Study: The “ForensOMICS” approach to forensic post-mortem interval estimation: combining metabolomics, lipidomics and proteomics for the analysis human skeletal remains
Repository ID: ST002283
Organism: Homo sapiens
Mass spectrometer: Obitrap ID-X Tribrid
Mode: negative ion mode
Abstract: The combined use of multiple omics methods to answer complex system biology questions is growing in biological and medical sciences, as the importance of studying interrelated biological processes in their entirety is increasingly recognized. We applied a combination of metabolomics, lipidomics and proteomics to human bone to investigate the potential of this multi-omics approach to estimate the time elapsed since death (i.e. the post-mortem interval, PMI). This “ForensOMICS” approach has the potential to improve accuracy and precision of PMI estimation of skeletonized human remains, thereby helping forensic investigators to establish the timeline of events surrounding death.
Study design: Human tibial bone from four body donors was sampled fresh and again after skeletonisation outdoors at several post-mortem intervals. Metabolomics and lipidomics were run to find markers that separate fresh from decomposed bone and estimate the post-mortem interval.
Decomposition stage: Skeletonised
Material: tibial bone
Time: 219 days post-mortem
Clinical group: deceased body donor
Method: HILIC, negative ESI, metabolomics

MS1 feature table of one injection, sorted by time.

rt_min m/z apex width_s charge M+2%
8.41 921.596 3.1e4 34 - -
8.42 841.602 9.2e4 5 1 -
8.42 744.552 8.3e4 7 1 -
8.42 506.860 4.1e4 8 - -
8.42 759.580 3.1e4 4 - -
8.42 561.302 3.0e4 85 - -
8.43 483.326 1.4e5 84 - -
8.43 631.601 7.5e4 5 1 -
8.43 721.410 7.3e4 63 - -
8.43 676.392 5.1e4 27 - -
8.43 618.351 4.5e4 30 - -
8.43 599.326 3.5e4 34 - -
8.43 827.582 3.2e4 4 - -
8.44 711.587 1.0e5 6 1 -
8.44 717.612 5.2e4 5 1 -
8.44 786.630 2.8e4 7 - -
8.45 732.552 6.2e4 5 - -
8.45 762.584 5.9e4 6 - -
8.45 808.573 5.0e4 5 1 -
8.45 1137.730 2.8e4 11 - -
8.46 482.331 1.3e5 85 - -
8.46 699.590 1.2e5 6 1 -
8.46 720.408 1.0e5 79 - -
8.46 798.423 7.3e4 39 - -
8.46 763.605 7.0e4 5 1 -
8.46 844.413 4.6e4 37 - -
8.46 773.376 4.6e4 15 - -
8.46 370.159 3.4e4 50 - -
8.46 876.601 3.3e4 8 - -
8.46 661.399 2.9e4 23 - -
8.46 811.494 2.8e4 22 - -
8.47 598.539 1.1e5 5 - -
8.47 588.510 6.5e4 5 1 37
8.47 809.616 4.7e4 6 - -
8.47 767.576 3.0e4 11 - -
8.48 789.621 6.6e4 5 1 -
8.48 658.552 4.3e4 5 - -
8.49 1007.706 4.0e4 7 - -
8.50 668.581 6.7e4 5 1 -
8.50 867.488 2.8e4 3 - -
8.51 537.523 5.8e4 8 1 -
8.51 1008.710 4.3e4 6 - -
8.51 858.571 3.8e4 5 - -
8.51 632.347 2.9e4 46 - -
8.53 628.551 5.4e4 5 - -
8.53 642.565 2.8e4 9 - -
8.54 637.586 5.8e4 5 1 -
8.54 491.400 3.2e4 17 - -
8.55 521.466 8.7e4 6 1 -
8.55 800.623 8.2e4 5 1 -
8.55 751.408 6.8e4 82 - -
8.55 618.520 5.6e4 6 - -
8.55 644.459 4.6e4 7 - -
8.55 800.539 4.3e4 4 - -
8.55 774.614 4.1e4 4 - -
8.55 1004.712 3.8e4 5 1 -
8.55 627.558 3.3e4 5 - -
8.55 784.582 3.2e4 4 - -
8.55 844.630 3.1e4 19 - -
8.55 409.289 3.1e4 13 - -
8.55 561.346 3.0e4 42 - -
8.55 645.540 2.9e4 5 - -
8.56 733.438 4.9e4 53 - -
8.56 790.593 2.8e4 3 - -
8.58 799.594 2.7e4 26 - -
8.59 649.550 7.8e4 7 1 -
8.59 1062.580 6.2e4 5 1 -
8.59 852.653 4.4e4 6 1 -
8.59 916.578 3.7e4 5 1 41
8.59 651.563 3.3e4 4 - -
8.59 1056.563 2.8e4 4 - -
8.59 984.564 2.8e4 6 - -
8.59 672.576 1.6e5 5 1 13
8.59 603.511 1.5e5 8 - -
8.59 994.593 1.1e5 5 1 19
8.59 629.544 1.1e5 5 1 -
8.59 848.590 7.4e4 4 1 -
8.59 655.569 5.0e4 12 - -
8.59 748.534 3.7e4 4 - -
8.59 646.458 3.3e4 6 - -
8.60 662.547 7.5e4 6 1 44
8.60 741.565 5.8e4 9 1 -
8.60 988.576 3.7e4 6 - -
8.60 674.547 3.6e4 5 - -
8.60 623.516 3.1e4 6 - -
8.60 679.562 2.8e4 12 - -
8.60 871.628 2.8e4 6 - -
8.61 598.539 5.0e4 4 - -
8.62 686.591 1.6e5 4 1 12
8.62 676.562 1.1e5 6 1 38
8.62 873.669 6.9e4 4 1 -
8.62 776.602 2.8e4 3 - -
8.63 911.643 8.2e4 5 1 -
8.63 875.681 7.2e4 5 1 -
8.63 979.629 3.2e4 4 - -
8.63 669.540 2.9e4 5 - -
8.64 642.521 1.1e5 6 1 -
8.64 631.345 5.3e4 83 - -
8.64 640.550 5.1e4 5 - -
8.64 662.571 4.4e4 12 - -
